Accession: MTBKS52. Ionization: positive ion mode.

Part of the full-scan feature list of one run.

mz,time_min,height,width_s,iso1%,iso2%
112.521,9.28,1.0e1,12,-,-
267.130,9.28,2.9e1,4,-,-
142.963,9.28,8.7e0,6,-,-
102.100,9.29,2.2e1,3,-,-
466.258,9.33,8.1e0,2,-,-
185.989,9.34,1.6e1,7,-,-
114.967,9.34,8.1e0,5,-,-
111.524,9.35,1.6e1,5,-,-
388.174,9.35,8.1e0,4,-,-
112.969,9.36,1.0e1,6,-,-
110.021,9.37,2.6e1,7,-,-
115.971,9.37,1.9e1,8,-,-
155.002,9.38,3.7e1,7,-,-
156.975,9.38,1.5e1,4,-,-
111.985,9.39,2.0e1,9,-,-
241.895,9.40,1.4e1,5,-,-
143.966,9.45,1.7e1,7,-,-
184.993,9.45,1.6e1,6,-,-
111.522,9.45,1.7e1,8,-,-
145.941,9.46,1.0e1,4,-,-
100.016,9.46,9.1e0,5,-,-
142.971,9.48,1.0e1,6,-,-
158.004,9.49,1.3e1,6,-,-
275.207,9.49,9.1e0,4,-,-
115.972,9.50,1.8e1,8,-,-
303.895,9.50,1.3e1,7,-,-
110.021,9.51,2.9e1,4,-,-
102.092,9.52,1.8e1,12,-,-
113.021,9.53,9.1e0,7,-,-
158.967,9.55,5.8e1,20,-,-
169.986,9.55,1.6e1,6,-,-
241.893,9.55,1.2e1,6,-,-
159.975,9.55,1.2e1,5,-,-
201.013,9.56,2.4e1,4,-,-
158.009,9.56,1.0e1,7,-,-
110.024,9.56,2.5e1,4,-,-
275.211,9.57,2.5e1,4,-,-
113.017,9.62,1.2e1,4,-,-
130.973,9.65,3.5e1,30,-,-
110.520,9.65,1.1e1,4,-,-
